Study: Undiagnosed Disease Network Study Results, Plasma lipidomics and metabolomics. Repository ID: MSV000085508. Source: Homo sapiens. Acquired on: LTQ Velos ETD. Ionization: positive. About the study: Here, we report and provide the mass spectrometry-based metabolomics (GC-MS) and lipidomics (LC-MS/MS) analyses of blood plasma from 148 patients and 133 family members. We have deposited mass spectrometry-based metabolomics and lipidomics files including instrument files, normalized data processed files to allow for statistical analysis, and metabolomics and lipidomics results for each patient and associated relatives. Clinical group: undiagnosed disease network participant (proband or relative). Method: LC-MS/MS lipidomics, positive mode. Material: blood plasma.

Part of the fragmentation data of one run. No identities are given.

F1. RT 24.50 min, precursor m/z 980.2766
[475.003,8]; [460.952,3]; [429.090,23]; [418.995,5]; [415.037,41]; [400.985,21]; [359.029,64]; [355.070,83]; [344.977,18]; [341.018,93]; [326.967,14]; [324.986,6]; [299.062,66]; [295.105,5]; [285.010,30]; [281.051,100]; [266.999,19]; [239.095,28]; [225.043,55]; [221.084,90]; [209.012,5]; [207.032,20]; [167.056,8]; [149.045,81]; [147.066,25]

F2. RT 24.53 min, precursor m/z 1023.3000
[1006.578,28]; [1005.828,100]; [1004.805,14]; [1002.816,28]; [987.907,71]; [979.825,28]; [964.213,23]; [961.951,19]; [952.045,48]; [940.094,33]; [938.659,32]; [935.752,46]; [837.756,31]; [793.484,25]; [740.371,12]; [730.497,10]; [697.428,25]; [689.481,19]; [625.443,19]; [619.434,14]; [600.932,26]; [583.486,23]; [570.331,27]; [504.274,18]; [497.835,11]; [452.204,19]; [387.080,94]; [325.178,18]

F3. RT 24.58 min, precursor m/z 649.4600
[631.504,4]; [593.420,51]; [592.360,21]; [443.237,91]; [442.229,100]; [441.220,31]; [387.172,8]; [386.131,12]; [385.158,6]; [349.081,4]; [348.130,7]; [347.123,6]

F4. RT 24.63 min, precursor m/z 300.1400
[283.294,69]; [282.140,100]; [270.105,3]; [258.268,7]; [245.174,12]; [241.168,25]; [240.050,82]; [236.061,6]; [228.104,7]; [213.124,12]; [210.230,16]; [199.121,7]; [171.105,16]; [168.155,53]; [161.033,5]; [156.027,6]; [153.001,6]; [114.048,43]; [80.076,8]

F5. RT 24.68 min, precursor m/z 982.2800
[834.184,16]; [729.271,17]; [659.087,15]; [611.594,16]; [563.445,18]; [492.854,20]; [452.125,15]; [424.780,16]; [415.034,29]; [361.025,34]; [359.029,54]; [355.070,72]; [343.011,25]; [342.168,17]; [342.017,25]; [341.017,64]; [299.062,69]; [291.161,17]; [282.051,34]; [281.051,100]; [267.004,20]; [263.052,15]; [225.043,42]; [223.082,30]; [222.084,21]; [221.084,82]; [149.044,81]; [106.111,15]

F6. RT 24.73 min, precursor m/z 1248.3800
[1199.169,100]; [1198.555,28]; [977.024,12]; [903.227,3]

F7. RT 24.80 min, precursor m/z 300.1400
[283.942,21]; [283.216,37]; [282.178,100]; [281.120,10]; [276.811,18]; [272.176,7]; [268.295,7]; [265.089,13]; [245.084,20]; [240.814,9]; [240.207,5]; [226.152,24]; [223.105,4]; [210.093,4]; [181.089,5]; [164.112,11]; [159.122,5]; [145.132,4]; [120.964,7]

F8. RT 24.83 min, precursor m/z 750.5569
[750.563,100]; [733.522,20]; [732.612,40]; [731.771,7]; [720.461,3]; [715.610,21]; [714.630,8]; [712.613,3]; [707.711,3]; [706.825,4]; [692.499,12]; [691.830,3]; [690.675,22]; [689.491,7]; [687.954,3]; [687.102,9]; [679.676,4]; [673.655,5]; [672.578,8]; [665.347,8]; [663.143,12]; [635.557,4]; [628.719,3]; [626.599,19]; [620.536,6]; [546.452,3]; [392.305,4]; [390.305,10]

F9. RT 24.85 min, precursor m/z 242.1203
[224.978,22]; [224.005,55]; [214.195,7]; [206.230,4]; [199.957,17]; [199.127,7]; [197.107,5]; [196.198,10]; [183.951,15]; [183.069,17]; [181.915,100]; [170.949,5]; [168.943,16]; [163.148,4]; [153.951,5]; [139.042,6]; [126.126,8]; [114.104,4]; [98.117,3]

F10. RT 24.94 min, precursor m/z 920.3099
[737.644,8]; [637.481,6]; [369.123,7]; [355.070,11]; [341.017,3]; [299.062,30]; [295.103,20]; [285.009,4]; [281.051,42]; [239.095,31]; [225.043,69]; [221.085,100]; [209.012,6]; [207.032,25]; [184.073,10]; [167.056,6]; [149.045,48]; [147.066,14]; [146.982,6]

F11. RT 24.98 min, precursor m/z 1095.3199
[1077.760,100]; [1076.941,63]; [1075.765,47]; [1074.783,35]; [1051.898,15]; [1035.955,23]; [1035.154,36]; [1034.278,17]; [1010.640,35]; [1005.755,15]; [993.552,23]; [979.450,28]; [962.681,15]; [960.846,20]; [945.839,18]; [923.517,26]; [896.806,22]; [853.861,18]; [847.622,16]; [826.352,14]; [821.814,18]; [813.607,85]; [786.459,24]; [785.530,47]; [744.273,30]; [729.937,16]; [536.366,15]; [430.283,16]

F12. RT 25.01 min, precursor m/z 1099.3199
[1081.891,89]; [1081.023,100]; [1075.851,36]; [1074.923,31]; [1061.967,26]; [1055.021,27]; [1040.856,33]; [1039.784,72]; [1038.888,72]; [1033.532,39]; [990.821,19]; [971.705,26]; [963.704,33]; [952.794,26]; [944.693,31]; [869.727,33]; [814.635,21]; [759.733,28]; [755.377,19]; [711.964,35]; [711.172,31]; [681.154,32]; [669.373,47]; [655.461,26]; [643.398,20]; [575.564,18]; [545.141,31]; [466.300,20]

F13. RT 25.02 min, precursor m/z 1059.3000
[1059.291,100]; [1042.209,9]; [507.042,10]; [506.065,18]; [505.098,16]; [504.084,10]; [503.099,7]; [433.018,7]; [432.081,17]; [431.051,24]; [430.104,15]; [429.071,10]; [359.097,14]; [358.057,26]; [357.082,53]; [356.092,36]; [355.049,37]; [343.013,11]; [342.040,5]; [341.083,8]; [285.069,5]; [284.082,9]; [283.076,27]; [282.018,17]; [281.041,18]; [268.967,7]; [267.996,6]; [267.087,7]

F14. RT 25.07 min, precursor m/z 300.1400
[286.124,5]; [283.196,23]; [282.116,100]; [265.142,15]; [264.330,7]; [258.987,5]; [258.052,6]; [257.294,12]; [254.109,9]; [245.293,7]; [242.206,6]; [241.042,6]; [240.020,31]; [226.209,9]; [211.896,4]; [187.200,9]; [165.203,12]; [135.095,7]; [98.056,5]; [97.037,5]; [95.111,5]

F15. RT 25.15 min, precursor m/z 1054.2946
[993.914,14]; [736.394,6]; [477.685,6]; [459.917,6]; [435.360,6]; [429.089,13]; [415.036,41]; [400.983,19]; [379.340,5]; [364.882,5]; [359.029,48]; [355.070,100]; [344.975,24]; [341.017,58]; [326.967,10]; [299.062,63]; [285.010,38]; [281.051,91]; [266.998,23]; [266.769,6]; [239.095,27]; [225.043,51]; [221.084,82]; [207.033,11]; [184.073,27]; [177.790,5]; [149.045,64]; [147.066,20]

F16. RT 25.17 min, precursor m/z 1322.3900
[1303.909,4]; [1273.192,100]; [1271.654,5]; [1051.205,10]; [977.294,4]

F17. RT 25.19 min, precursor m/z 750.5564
[733.656,28]; [732.543,51]; [731.666,22]; [715.675,28]; [714.736,12]; [692.478,7]; [691.727,8]; [690.616,13]; [689.755,12]; [672.553,10]; [671.661,27]; [670.335,8]; [665.682,10]; [663.594,12]; [634.476,6]; [632.543,40]; [626.699,18]; [620.294,6]; [614.565,11]; [609.534,9]; [497.972,5]; [434.397,8]; [433.312,100]; [432.321,52]; [390.309,17]; [387.233,6]; [361.211,8]; [264.182,6]

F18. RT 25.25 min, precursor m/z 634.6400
[634.643,6]; [616.634,9]; [369.391,3]; [368.389,4]; [284.285,7]; [283.282,23]; [282.279,17]; [266.274,31]; [265.272,100]; [264.269,71]; [254.276,4]; [253.272,11]; [252.269,10]

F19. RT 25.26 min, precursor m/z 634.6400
[617.229,4]; [616.564,100]; [615.778,24]; [604.565,17]; [603.596,3]; [369.348,4]; [283.218,5]; [282.208,5]; [266.197,22]; [265.210,55]; [264.212,38]

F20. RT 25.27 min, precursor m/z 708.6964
[692.359,5]; [691.508,61]; [690.371,72]; [674.363,5]; [673.565,26]; [672.505,12]; [663.433,6]; [655.300,7]; [652.245,10]; [650.459,100]; [648.605,32]; [647.645,6]; [632.527,61]; [631.544,8]; [623.797,8]; [621.398,6]; [603.612,12]; [582.275,5]; [578.478,7]; [572.521,7]; [477.273,5]; [457.186,5]; [436.226,6]; [419.242,5]; [411.161,7]; [409.229,24]; [350.169,6]; [158.151,6]

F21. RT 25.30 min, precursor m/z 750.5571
[717.597,4]; [680.020,4]; [592.788,3]; [546.847,3]; [497.387,4]; [494.385,5]; [493.372,9]; [469.363,5]; [451.366,16]; [450.366,7]; [434.356,13]; [433.354,100]; [432.351,61]; [390.279,5]; [361.274,9]; [338.938,3]; [331.104,3]; [282.277,8]; [271.843,3]; [264.269,51]; [190.136,3]; [151.077,4]; [116.976,3]; [101.862,4]; [91.883,3]

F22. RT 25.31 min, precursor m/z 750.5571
[733.587,14]; [732.586,73]; [731.619,25]; [718.624,9]; [717.621,13]; [715.628,21]; [714.742,10]; [702.249,6]; [692.501,8]; [691.588,5]; [690.488,17]; [689.503,7]; [672.682,16]; [671.488,21]; [665.399,7]; [663.310,17]; [634.666,5]; [632.616,38]; [626.554,16]; [615.637,6]; [614.670,9]; [469.355,12]; [451.315,7]; [434.325,14]; [433.286,100]; [432.332,57]; [390.300,63]; [361.302,14]

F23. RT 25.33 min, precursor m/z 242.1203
[225.139,24]; [224.180,44]; [210.156,7]; [200.148,20]; [197.157,3]; [194.873,4]; [183.966,10]; [183.124,10]; [182.097,100]; [169.127,21]; [166.101,5]; [159.137,3]; [141.990,5]; [136.974,6]; [129.005,4]; [124.953,4]; [123.115,7]; [122.150,5]; [82.105,5]; [74.101,5]

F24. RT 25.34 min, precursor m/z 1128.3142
[429.090,14]; [416.037,13]; [415.037,24]; [401.985,10]; [400.986,23]; [360.030,22]; [359.029,58]; [356.070,38]; [355.070,88]; [344.976,17]; [342.019,32]; [341.018,74]; [300.062,17]; [299.062,54]; [286.010,15]; [285.010,39]; [282.052,30]; [281.051,87]; [266.999,26]; [239.096,27]; [226.043,14]; [225.043,61]; [222.084,19]; [221.084,100]; [207.032,23]; [167.055,13]; [149.045,79]; [147.066,23]

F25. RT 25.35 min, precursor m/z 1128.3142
[475.002,7]; [460.951,5]; [429.089,20]; [418.995,7]; [415.037,29]; [400.985,25]; [359.029,65]; [355.070,98]; [344.977,16]; [341.018,87]; [326.966,12]; [324.986,6]; [299.062,60]; [295.104,5]; [285.010,45]; [283.032,4]; [281.051,88]; [268.979,3]; [266.999,25]; [265.021,5]; [239.095,28]; [225.043,65]; [221.084,100]; [209.012,8]; [207.032,23]; [167.055,7]; [149.045,67]; [147.066,21]

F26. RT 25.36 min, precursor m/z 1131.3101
[415.036,16]; [361.027,21]; [360.029,28]; [359.028,44]; [357.067,40]; [356.070,55]; [355.070,71]; [344.976,14]; [343.016,29]; [342.018,37]; [341.018,61]; [300.062,23]; [299.062,52]; [286.009,18]; [285.010,40]; [283.048,23]; [282.052,37]; [281.051,78]; [266.999,25]; [239.095,32]; [226.043,19]; [225.043,65]; [223.081,21]; [222.085,28]; [221.084,100]; [207.032,21]; [149.045,93]; [147.066,24]

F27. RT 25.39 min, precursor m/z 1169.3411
[1151.688,67]; [1150.809,100]; [1138.485,24]; [1135.800,27]; [1123.619,19]; [1120.915,23]; [1119.839,54]; [1117.048,12]; [1112.382,16]; [1111.122,34]; [1108.745,23]; [1106.715,23]; [1053.823,23]; [1036.956,14]; [995.059,21]; [977.749,14]; [955.859,26]; [925.093,15]; [896.988,13]; [856.630,23]; [843.552,14]; [829.530,15]; [807.679,13]; [752.924,12]; [743.676,18]; [726.595,26]; [389.341,20]; [251.141,15]

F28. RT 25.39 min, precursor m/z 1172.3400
[1154.164,27]; [1136.901,17]; [1120.684,8]; [1113.119,6]; [1110.922,12]; [1093.893,17]; [1042.585,15]; [1010.179,15]; [965.961,7]; [924.201,34]; [851.531,12]; [838.938,12]; [831.722,9]; [789.691,13]; [667.299,100]

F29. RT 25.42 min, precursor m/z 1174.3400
[1156.658,16]; [1155.894,100]; [1144.738,40]; [1138.068,22]; [1135.163,26]; [1130.949,16]; [1128.862,20]; [1115.033,15]; [1113.939,45]; [1099.184,24]; [1089.906,16]; [1083.362,17]; [1072.685,18]; [1055.886,17]; [1051.972,17]; [1045.851,16]; [1004.624,44]; [961.471,28]; [941.938,23]; [923.951,14]; [870.908,32]; [825.453,29]; [689.453,14]; [687.584,14]; [639.741,21]; [525.338,26]; [435.251,23]; [409.168,17]

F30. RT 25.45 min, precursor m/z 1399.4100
[1350.209,100]; [1349.341,26]; [1128.086,12]; [1127.096,6]; [1126.138,3]

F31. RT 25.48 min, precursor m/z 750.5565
[750.553,100]; [741.504,7]; [733.531,35]; [732.526,59]; [731.567,12]; [715.518,48]; [714.559,10]; [707.591,6]; [706.707,6]; [694.753,6]; [692.491,11]; [691.462,9]; [690.499,18]; [676.184,9]; [665.265,13]; [662.879,8]; [634.603,15]; [626.602,24]; [618.410,7]; [614.550,7]; [561.570,6]; [504.353,6]; [453.299,6]; [433.220,9]; [432.378,75]; [392.329,16]; [390.289,20]; [359.263,11]

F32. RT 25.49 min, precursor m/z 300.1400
[283.145,100]; [282.307,21]; [265.015,11]; [259.111,4]; [257.203,13]; [245.185,11]; [241.236,14]; [240.133,32]; [214.953,12]; [211.131,3]; [206.094,3]; [205.166,4]; [203.095,6]; [199.146,4]; [169.139,3]; [168.100,17]; [142.074,3]; [140.089,7]; [137.142,20]; [122.991,30]; [121.013,12]; [109.133,7]; [98.011,6]; [97.024,8]; [95.104,8]; [93.101,7]

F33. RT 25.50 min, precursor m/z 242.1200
[225.103,21]; [224.054,59]; [223.030,10]; [214.184,8]; [212.062,4]; [207.229,7]; [206.234,6]; [205.241,3]; [200.036,16]; [197.125,5]; [196.130,11]; [195.052,4]; [185.101,3]; [184.082,6]; [183.099,19]; [181.953,100]; [169.998,4]; [156.083,3]; [137.046,9]; [126.031,4]; [124.951,4]; [113.137,4]; [98.113,7]

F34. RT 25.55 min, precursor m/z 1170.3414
[1153.901,100]; [1152.859,87]; [1135.147,12]; [1132.030,9]; [1129.689,10]; [1128.662,9]; [1124.078,12]; [1115.588,13]; [1113.634,12]; [1111.875,18]; [1110.993,16]; [1102.520,8]; [1099.935,11]; [1097.263,15]; [1091.942,14]; [1087.854,7]; [1082.976,8]; [1066.709,7]; [1041.558,7]; [1031.664,10]; [997.133,8]; [963.369,8]; [924.814,14]; [919.597,20]; [855.151,7]; [778.445,13]; [667.195,9]; [591.705,8]

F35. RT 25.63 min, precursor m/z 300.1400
[283.001,85]; [282.141,100]; [273.114,13]; [258.323,13]; [256.230,9]; [252.263,17]; [243.184,4]; [241.192,5]; [240.249,21]; [237.280,9]; [226.124,18]; [215.836,16]; [199.057,4]; [196.191,10]; [182.067,16]; [181.110,10]; [153.085,4]; [152.041,6]; [151.029,6]; [143.018,8]; [137.063,8]; [114.092,14]

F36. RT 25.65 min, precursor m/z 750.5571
[742.101,9]; [740.853,10]; [733.725,39]; [732.644,38]; [731.881,24]; [715.654,23]; [714.968,20]; [692.226,29]; [690.749,15]; [690.137,14]; [687.335,10]; [665.531,11]; [663.367,14]; [662.423,12]; [626.638,21]; [603.697,11]; [575.487,74]; [561.443,15]; [507.541,20]; [491.353,15]; [479.402,34]; [477.336,77]; [465.395,13]; [463.476,12]; [453.373,100]; [451.345,43]; [390.176,17]; [263.287,9]

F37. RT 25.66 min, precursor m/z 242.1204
[239.120,3]; [225.163,24]; [224.145,74]; [223.262,7]; [207.107,13]; [200.098,9]; [199.152,8]; [198.072,5]; [197.147,3]; [196.191,15]; [184.114,15]; [182.962,17]; [181.992,100]; [169.202,15]; [168.048,5]; [160.041,4]; [156.084,4]; [153.197,4]; [141.981,7]; [139.066,4]; [126.061,4]; [114.019,4]; [106.056,9]; [98.117,7]

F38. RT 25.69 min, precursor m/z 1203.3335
[430.088,11]; [429.092,13]; [415.036,28]; [401.982,14]; [400.984,19]; [360.030,22]; [359.029,64]; [356.071,29]; [355.070,59]; [344.977,21]; [342.017,27]; [341.017,76]; [326.964,15]; [300.060,16]; [299.062,51]; [285.009,42]; [282.052,27]; [281.051,100]; [266.998,18]; [239.095,28]; [226.042,17]; [225.043,69]; [222.085,24]; [221.084,95]; [209.011,19]; [207.033,27]; [149.045,85]; [147.066,24]

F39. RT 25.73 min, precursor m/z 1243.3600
[1234.176,17]; [1226.628,10]; [1225.967,97]; [1225.013,100]; [1210.677,5]; [1207.154,13]; [1200.892,8]; [1197.971,4]; [1182.825,13]; [1180.624,5]; [1168.968,12]; [1127.418,8]; [1125.332,5]; [1111.935,4]; [1110.733,16]; [1109.099,4]; [1085.234,5]; [1073.839,7]; [997.230,8]; [989.635,4]; [968.963,9]; [956.797,6]; [937.273,3]; [923.886,5]; [922.859,15]; [907.837,4]; [839.952,5]; [642.661,3]

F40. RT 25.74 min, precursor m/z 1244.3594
[1229.353,18]; [1228.059,100]; [1217.875,12]; [1212.309,5]; [1209.772,35]; [1208.720,3]; [1207.967,16]; [1192.853,17]; [1192.191,6]; [1186.790,29]; [1185.858,20]; [1183.955,9]; [1171.973,10]; [1161.701,12]; [1159.242,4]; [1142.022,11]; [1065.579,9]; [1046.200,8]; [1023.967,18]; [1016.674,11]; [897.898,4]; [892.792,7]; [837.591,15]; [614.517,10]

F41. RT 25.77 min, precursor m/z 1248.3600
[1230.872,100]; [1229.864,96]; [1226.593,17]; [1224.637,10]; [1218.723,15]; [1212.106,29]; [1208.803,14]; [1206.166,24]; [1204.062,18]; [1202.148,15]; [1195.089,19]; [1190.093,11]; [1188.240,16]; [1187.163,9]; [1186.311,21]; [1185.644,18]; [1176.352,15]; [1173.893,16]; [1133.404,13]; [1131.924,16]; [1119.648,21]; [963.559,15]; [951.746,18]; [937.974,52]; [914.805,11]; [898.118,8]; [833.621,14]; [620.480,15]

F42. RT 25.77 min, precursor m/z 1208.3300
[1193.308,100]; [1144.141,54]; [1072.278,62]; [905.527,60]; [849.087,58]; [798.474,55]; [726.122,57]; [631.116,61]; [599.209,60]; [583.435,55]; [566.781,61]; [445.471,63]; [195.998,62]; [106.963,56]

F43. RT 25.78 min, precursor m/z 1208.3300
[1191.068,21]; [1190.017,49]; [1148.048,34]; [507.050,60]; [506.212,40]; [505.074,60]; [504.108,40]; [503.053,31]; [433.081,56]; [432.056,72]; [431.052,100]; [430.011,66]; [429.118,54]; [417.095,20]; [359.057,30]; [358.111,47]; [357.038,84]; [356.027,52]; [355.010,53]; [344.106,25]; [343.051,58]; [342.084,23]; [341.089,25]; [327.048,25]; [284.049,26]; [283.082,55]; [281.995,29]; [280.982,59]

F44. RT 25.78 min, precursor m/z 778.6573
[772.117,8]; [706.565,7]; [684.986,7]; [654.617,18]; [545.745,8]; [468.826,7]; [412.119,8]; [313.708,7]; [271.050,24]; [255.055,24]; [253.038,46]; [239.059,75]; [237.043,100]; [225.007,10]; [222.949,7]; [221.048,81]; [209.012,28]; [171.025,8]

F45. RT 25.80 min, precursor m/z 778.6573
[761.580,23]; [760.593,9]; [743.612,100]; [743.003,13]; [731.513,6]

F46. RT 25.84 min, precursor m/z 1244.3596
[1227.987,72]; [1226.951,100]; [1213.456,4]; [1211.042,3]; [1208.883,6]; [1207.966,5]; [1191.520,11]; [1189.931,14]; [1188.884,7]; [1187.887,6]; [1179.469,4]; [1167.629,4]; [1159.989,6]; [1113.956,5]; [1109.617,6]; [1075.311,3]; [1055.204,4]; [1018.884,5]; [1015.448,9]; [990.434,4]; [969.154,5]; [852.436,4]

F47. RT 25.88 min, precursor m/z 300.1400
[291.784,9]; [283.135,77]; [282.224,100]; [264.320,76]; [245.131,12]; [240.927,6]; [226.172,12]; [209.221,22]; [198.215,22]; [197.210,9]; [189.042,11]; [187.116,13]; [186.104,5]; [159.017,19]; [135.049,15]; [122.112,9]; [114.085,12]

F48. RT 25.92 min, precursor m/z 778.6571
[750.647,6]; [723.484,6]; [654.612,12]; [590.199,6]; [491.342,8]; [417.441,6]; [271.049,21]; [262.023,6]; [255.053,17]; [253.038,47]; [243.018,8]; [239.059,74]; [237.043,100]; [227.022,18]; [225.007,11]; [221.048,76]; [215.886,7]; [209.011,21]; [193.017,8]; [146.982,6]; [143.944,6]; [133.102,6]

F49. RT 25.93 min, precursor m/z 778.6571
[761.603,20]; [760.743,11]; [743.498,100]; [731.570,5]

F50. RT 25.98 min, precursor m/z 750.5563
[733.544,36]; [732.632,100]; [731.532,17]; [717.568,10]; [715.585,82]; [714.639,25]; [713.752,8]; [704.430,13]; [692.471,20]; [690.484,10]; [689.784,9]; [665.494,11]; [663.643,18]; [629.467,9]; [627.594,8]; [626.646,22]; [591.563,35]; [560.599,11]; [549.432,16]; [522.615,14]; [507.442,11]; [494.657,9]; [493.469,9]; [479.400,10]; [469.265,8]; [451.331,14]; [390.282,66]; [364.355,8]

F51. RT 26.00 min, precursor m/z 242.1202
[225.018,19]; [224.120,51]; [223.190,4]; [214.163,4]; [205.223,3]; [200.016,18]; [199.191,10]; [197.082,5]; [196.103,11]; [184.060,10]; [183.005,10]; [181.978,100]; [169.208,13]; [154.064,5]; [139.155,3]; [127.904,6]; [124.021,5]; [123.105,6]; [112.036,7]; [106.068,3]; [97.990,9]; [81.082,4]
